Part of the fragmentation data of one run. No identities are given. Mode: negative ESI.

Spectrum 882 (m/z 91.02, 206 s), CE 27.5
strong (>30%): 90.94
medium (5-30%): 71.00
weak (<5%): 59.04 89.02

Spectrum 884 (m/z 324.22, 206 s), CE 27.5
strong (>30%): 205.05 249.05 262.12 280.09 306.15
medium (5-30%): 206.18 250.14 263.28 279.27 281.22 305.25 307.15
weak (<5%): 167.04 187.07 266.97

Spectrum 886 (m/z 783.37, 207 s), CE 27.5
strong (>30%): 774.18
medium (5-30%): 765.55 775.04
weak (<5%): 719.21 720.58 764.84 766.53

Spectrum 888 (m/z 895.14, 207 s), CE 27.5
strong (>30%): 864.91 865.60 871.14 879.87 880.50
medium (5-30%): 850.18 856.01 856.62 862.19 871.98 877.13
weak (<5%): 782.85 787.58 796.02 835.22 840.89 841.54 847.11

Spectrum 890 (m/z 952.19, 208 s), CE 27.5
strong (>30%): 913.25 922.17 928.13 936.82 937.61
medium (5-30%): 892.33 898.09 907.15 913.97 919.23 923.14 928.90 933.85 934.63
weak (<5%): 844.50 904.26 908.04 919.97

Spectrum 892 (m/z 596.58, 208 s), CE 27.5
strong (>30%): 576.26 576.93 580.54 586.43
medium (5-30%): 566.39 567.16 570.50
weak (<5%): 556.48 560.85 565.72 571.13

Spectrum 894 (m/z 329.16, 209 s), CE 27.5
strong (>30%): 271.17 311.13
medium (5-30%): 253.32 272.14 285.26 312.15
weak (<5%): 254.28 267.26

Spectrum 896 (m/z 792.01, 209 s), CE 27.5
strong (>30%): 747.59 780.17
medium (5-30%): 748.28 774.34 781.09
weak (<5%): 699.54 741.84 753.60 773.27 775.12

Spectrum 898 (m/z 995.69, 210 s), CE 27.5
strong (>30%): 965.61 976.28 977.27 977.92 978.61 985.23
medium (5-30%): 732.30 872.30 938.15 942.10 964.46 969.30 971.59 972.59 973.60 979.68 980.42 986.55

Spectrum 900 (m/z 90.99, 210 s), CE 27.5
strong (>30%): 91.05
medium (5-30%): 71.03
weak (<5%): 58.92 89.00

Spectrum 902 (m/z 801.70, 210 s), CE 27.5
strong (>30%): 792.49 793.12
medium (5-30%): 724.10 756.49 783.45 784.06 784.67
weak (<5%): 725.07 757.55 786.52 794.18

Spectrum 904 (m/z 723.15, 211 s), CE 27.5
strong (>30%): 707.74
medium (5-30%): 696.90 703.45 712.28
weak (<5%): 689.17 706.96 711.04

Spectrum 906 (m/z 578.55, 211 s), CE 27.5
strong (>30%): 566.12
medium (5-30%): 477.86 483.69 484.52 562.57 567.45 569.52
weak (<5%): 471.98 473.69 563.41

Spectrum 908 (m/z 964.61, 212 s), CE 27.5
strong (>30%): 943.71 944.32 949.75 950.41
medium (5-30%): 717.02 938.03 939.01 946.64 952.38 953.08
weak (<5%): 689.16 942.29 947.42

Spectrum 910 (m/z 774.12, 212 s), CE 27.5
strong (>30%): 758.56
medium (5-30%): 726.07 754.34 763.01
weak (<5%): 717.14 760.77

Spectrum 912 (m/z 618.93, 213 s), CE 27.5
strong (>30%): 606.66
medium (5-30%): 483.76 603.16
weak (<5%): 478.00 604.13 607.54 610.09

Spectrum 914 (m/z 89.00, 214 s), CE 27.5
strong (>30%): 88.88
weak (<5%): 71.05

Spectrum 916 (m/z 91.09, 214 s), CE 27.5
strong (>30%): 90.96
medium (5-30%): 70.97
weak (<5%): 59.08 74.96 88.93

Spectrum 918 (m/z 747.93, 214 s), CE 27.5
strong (>30%): 703.45 714.35 732.41
medium (5-30%): 516.71 667.29 667.90 689.11 692.98 699.34 708.81 709.96 711.70 715.16 721.55 733.13 736.81 737.46
weak (<5%): 704.30

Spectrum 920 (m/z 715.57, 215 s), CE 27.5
strong (>30%): 465.25 473.55 589.35 595.60 598.34 670.88 671.52 672.49 684.21 691.54 698.16 704.33
medium (5-30%): 593.53 610.78 626.82 655.69 696.33 697.38

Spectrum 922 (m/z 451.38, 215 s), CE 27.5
strong (>30%): 225.18 433.32
medium (5-30%): 226.12 367.28 434.33
weak (<5%): 309.21 333.17 351.17 368.32

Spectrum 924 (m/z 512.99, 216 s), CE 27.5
strong (>30%): 451.23
medium (5-30%): 227.06 424.14 468.40 469.60 494.65 495.35
weak (<5%): 228.28 351.29 398.48 406.38 414.30 415.29 441.38 452.05 467.65 470.36 496.45

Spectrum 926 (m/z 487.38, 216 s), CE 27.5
strong (>30%): 412.27 451.33
medium (5-30%): 411.44 413.24 425.15 439.91 442.28 443.27 452.42 468.26 469.34 470.26
weak (<5%): 191.22 351.25 356.30 367.11 372.43 424.27

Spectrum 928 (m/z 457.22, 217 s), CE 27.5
strong (>30%): 345.15 375.18 377.22
medium (5-30%): 313.21 343.18 346.20 376.13 378.28
weak (<5%): 311.22 314.26

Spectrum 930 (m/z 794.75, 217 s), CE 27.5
strong (>30%): 785.61
medium (5-30%): 742.52 776.72 786.54
weak (<5%): 743.36 777.53

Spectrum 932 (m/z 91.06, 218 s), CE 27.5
strong (>30%): 90.91
medium (5-30%): 71.00
weak (<5%): 58.98 89.03

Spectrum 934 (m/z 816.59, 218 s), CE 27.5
strong (>30%): 491.86 796.34 800.66 801.29 805.41 807.47 808.18
medium (5-30%): 456.61 664.28 713.02 753.44 757.89 773.05 786.38 801.90 802.97 803.79 809.26

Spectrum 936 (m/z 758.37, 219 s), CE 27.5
strong (>30%): 717.60 718.44 727.53 737.56 738.27 742.37 743.60 748.34
medium (5-30%): 680.19 705.36 714.22 715.63 721.56 722.38 733.97 736.55 738.98 746.28

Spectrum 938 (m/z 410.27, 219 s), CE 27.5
strong (>30%): 263.13 281.11 392.21
medium (5-30%): 127.99 219.19 264.27 282.14 331.38 393.32
weak (<5%): 146.14 329.08 348.31 366.29 367.28

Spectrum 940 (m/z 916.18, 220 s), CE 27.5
strong (>30%): 906.72
medium (5-30%): 898.07 907.68
weak (<5%): 871.42 897.34 898.82

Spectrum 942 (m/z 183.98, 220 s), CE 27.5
strong (>30%): 88.97 138.96 165.01
medium (5-30%): 68.99 90.00 92.93 96.94 101.03 108.91 123.97 124.99 140.01 141.02 152.99 162.13 165.92
weak (<5%): 92.03 113.27

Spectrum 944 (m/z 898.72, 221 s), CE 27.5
strong (>30%): 861.77 876.43 877.15
medium (5-30%): 785.61 839.78 846.45 854.55 862.66 867.76 883.39 884.16
weak (<5%): 786.67 852.70 853.45 864.08 866.49 868.59 882.18

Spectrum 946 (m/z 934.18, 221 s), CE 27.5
strong (>30%): 681.76 710.05
medium (5-30%): 591.38 674.61 701.31 711.03 758.72 767.65 833.74 834.67 924.51 925.20
weak (<5%): 592.41 645.80 805.58 915.62 916.50

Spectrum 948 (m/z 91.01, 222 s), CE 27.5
strong (>30%): 90.85
medium (5-30%): 58.92 70.90
weak (<5%): 89.02

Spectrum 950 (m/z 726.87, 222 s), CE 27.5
strong (>30%): 711.34
medium (5-30%): 483.80 695.91 696.54 700.09 706.65 707.47 708.46 713.35 715.40
weak (<5%): 674.01 700.81 702.31 703.93 716.72

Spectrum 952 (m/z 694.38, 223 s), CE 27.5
strong (>30%): 683.44
medium (5-30%): 672.53 679.07

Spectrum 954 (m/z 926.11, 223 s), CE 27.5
strong (>30%): 911.53
medium (5-30%): 668.41
weak (<5%): 667.22 903.69 905.90 912.67

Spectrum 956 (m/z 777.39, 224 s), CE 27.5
strong (>30%): 762.02
medium (5-30%): 717.10 725.97 757.77 761.40 762.84 764.03
weak (<5%): 483.71 708.68 717.96 726.98 760.17

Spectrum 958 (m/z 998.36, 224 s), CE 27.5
strong (>30%): 745.66 774.16
medium (5-30%): 710.09 719.44 738.62 746.54 765.24 772.94 775.11 822.94 831.59 897.74 988.70
weak (<5%): 720.50 766.17 898.80 979.76 989.69

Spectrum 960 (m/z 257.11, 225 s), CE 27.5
strong (>30%): 195.09 239.14
medium (5-30%): 196.16 240.11

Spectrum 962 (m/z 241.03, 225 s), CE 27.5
strong (>30%): 197.98
medium (5-30%): 199.10
weak (<5%): 196.55 241.11

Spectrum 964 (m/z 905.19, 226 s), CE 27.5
strong (>30%): 681.60 709.88 710.62 794.56
medium (5-30%): 591.36 645.85 646.71 672.34 675.15 682.46 701.03 701.73 709.06 767.63 804.79 805.53 881.50 896.00

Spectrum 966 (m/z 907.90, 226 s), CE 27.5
strong (>30%): 711.09 795.03 897.08
medium (5-30%): 646.51 663.53 682.20 710.39 712.72 743.01 785.93 795.77 806.05 841.08 845.95 875.29 885.26 888.01 891.27

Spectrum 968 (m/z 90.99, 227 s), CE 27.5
strong (>30%): 91.00
medium (5-30%): 70.90
weak (<5%): 58.89 88.98

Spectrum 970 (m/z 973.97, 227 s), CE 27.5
strong (>30%): 749.98 750.61 778.60
medium (5-30%): 714.63 728.33 743.13 744.02 769.59 777.60 779.55 827.21 836.25 873.76 874.59 896.16 955.77 956.67 964.66

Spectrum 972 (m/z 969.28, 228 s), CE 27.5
strong (>30%): 745.40 746.06 773.78 774.61
medium (5-30%): 710.13 711.04 719.44 736.70 738.64 764.47 765.28 822.69 831.72 869.35 938.14 951.16 951.77 960.13

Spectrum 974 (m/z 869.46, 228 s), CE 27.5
strong (>30%): 738.49 739.39
weak (<5%): 522.32 618.40 659.50 694.47 695.50

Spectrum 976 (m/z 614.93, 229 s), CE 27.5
strong (>30%): 581.72 599.48
medium (5-30%): 423.48 570.56 577.16 594.94 601.26 603.82
weak (<5%): 598.66 606.03

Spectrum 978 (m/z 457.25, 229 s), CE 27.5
strong (>30%): 345.18 375.20 377.20
medium (5-30%): 311.15 313.20 343.09 346.18 376.32 378.18
weak (<5%): 312.17 314.27

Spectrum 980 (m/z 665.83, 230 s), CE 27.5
strong (>30%): 632.49
medium (5-30%): 651.81
weak (<5%): 487.27 622.23 628.03 633.35 647.89 650.42 652.52 654.10 654.80

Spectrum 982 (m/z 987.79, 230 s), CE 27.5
strong (>30%): 764.06 764.67 792.74
medium (5-30%): 728.43 729.05 756.29 757.20 757.98 791.69 793.52 841.30 849.94 850.59 887.82 910.20 957.05 969.71 978.43

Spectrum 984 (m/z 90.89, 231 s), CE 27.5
strong (>30%): 91.10
medium (5-30%): 70.93
weak (<5%): 58.96 89.19

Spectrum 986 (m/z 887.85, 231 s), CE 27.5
strong (>30%): 843.48 869.90 875.77
medium (5-30%): 429.70 487.53 496.56 715.29 825.51 826.17 837.36 844.39 864.20 865.45 868.19 870.73 871.72 872.60
weak (<5%): 867.33

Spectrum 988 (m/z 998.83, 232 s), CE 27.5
strong (>30%): 774.88 775.56 803.29 804.16 861.30 887.01 968.87 978.05
medium (5-30%): 499.35 739.39 768.01 768.86 778.49 792.40 852.31 862.07 888.05 898.80

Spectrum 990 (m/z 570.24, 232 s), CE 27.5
strong (>30%): 376.17 408.20
medium (5-30%): 377.21 409.25 432.24 538.33
weak (<5%): 344.20 388.18 407.19 450.30 552.34

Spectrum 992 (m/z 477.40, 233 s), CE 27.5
strong (>30%): 391.35 415.37 459.30
medium (5-30%): 392.29 416.42 460.28
weak (<5%): 233.17 313.97 433.62

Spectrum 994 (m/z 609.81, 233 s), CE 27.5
strong (>30%): 590.81 593.72 594.37 596.59 597.50 600.07
medium (5-30%): 423.59 479.44 563.59 582.51 588.04 589.53 591.90 593.11 595.04 595.74 598.57 599.24

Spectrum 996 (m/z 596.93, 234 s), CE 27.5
strong (>30%): 585.99
medium (5-30%): 423.46 563.52 573.78 577.03 578.26 579.07 581.47 584.82
weak (<5%): 555.54 556.50 560.26 569.59 570.60 580.44

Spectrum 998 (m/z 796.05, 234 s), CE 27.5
strong (>30%): 755.20 765.49 771.27 775.71 779.65 780.30 781.07 781.92 786.02
medium (5-30%): 717.08 726.83 756.01 759.37 769.33 771.91 774.12 775.10 776.53

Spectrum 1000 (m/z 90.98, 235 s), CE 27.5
strong (>30%): 90.99
medium (5-30%): 70.97
weak (<5%): 58.98 88.83

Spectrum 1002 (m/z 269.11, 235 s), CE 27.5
strong (>30%): 225.16
weak (<5%): 181.17

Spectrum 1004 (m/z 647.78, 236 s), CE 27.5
strong (>30%): 614.55 635.60
medium (5-30%): 585.61 592.51 602.50 606.68 607.65 609.70 610.49 628.16 629.03 631.12 636.35
weak (<5%): 572.35 618.49 622.15 623.60 632.67

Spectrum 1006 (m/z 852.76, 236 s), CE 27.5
strong (>30%): 828.66 832.13 833.36 836.89 837.78 838.47 842.56
medium (5-30%): 726.99 751.83 753.73 759.67 763.70 822.88 827.99 830.66 834.30 841.53 843.47

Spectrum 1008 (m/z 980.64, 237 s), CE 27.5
strong (>30%): 757.11 785.68
medium (5-30%): 721.33 721.94 742.32 750.04 757.98 776.36 784.60 786.60 834.21 843.20 880.83 881.49 903.23 963.14 971.64
weak (<5%): 777.19

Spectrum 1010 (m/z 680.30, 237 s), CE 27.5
strong (>30%): 669.28
medium (5-30%): 661.75
weak (<5%): 423.46 664.70

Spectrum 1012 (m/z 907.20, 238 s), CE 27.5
strong (>30%): 891.21 892.32 897.15
medium (5-30%): 349.27 870.49 876.85 881.31 882.44 883.24 883.92 885.32 886.40 887.53 888.62 893.43 895.14 895.80 898.19

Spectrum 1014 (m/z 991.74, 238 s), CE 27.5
strong (>30%): 768.20 796.62 854.37
medium (5-30%): 732.62 742.52 754.56 760.83 761.66 764.35 768.96 795.58 797.60 845.11 891.70 960.49 982.78
weak (<5%): 693.35 855.35

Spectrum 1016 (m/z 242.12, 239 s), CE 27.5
strong (>30%): 181.08 225.10
medium (5-30%): 182.17 226.12
weak (<5%): 197.10 198.10

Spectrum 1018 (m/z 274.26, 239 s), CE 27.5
strong (>30%): 230.13
medium (5-30%): 200.06 231.21

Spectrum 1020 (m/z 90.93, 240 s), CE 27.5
strong (>30%): 90.89
medium (5-30%): 70.98
weak (<5%): 58.99 88.90

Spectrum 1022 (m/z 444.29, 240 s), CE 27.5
strong (>30%): 314.28 315.23 400.27 426.18
medium (5-30%): 128.02 146.09 181.17 193.92 225.02 271.11 316.25 335.08 369.31 382.19 385.30 399.28 401.32 427.22

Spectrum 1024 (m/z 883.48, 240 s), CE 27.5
strong (>30%): 752.43 753.58
weak (<5%): 536.45 542.28 560.47 632.46 673.52 708.47 839.32

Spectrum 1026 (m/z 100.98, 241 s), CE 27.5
strong (>30%): 101.05
medium (5-30%): 56.96
weak (<5%): 72.89

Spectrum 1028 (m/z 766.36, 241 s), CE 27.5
strong (>30%): 725.74 735.67 741.94 751.72 756.29
medium (5-30%): 687.29 697.46 721.94 726.47 729.64 731.40 736.43 739.66 741.14 745.49 746.29 750.45 757.15

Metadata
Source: Rattus norvegicus
Mass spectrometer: Thermo Q Exactive Orbitrap
This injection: material: brain tissue; method: negative mode, reversed phase C18-PFP; chromatography: Reversed phase; ACE Excel 2 C18-PFP (100 x 2.1mm, 2um)
Title: Cocaine administration and withdrawal
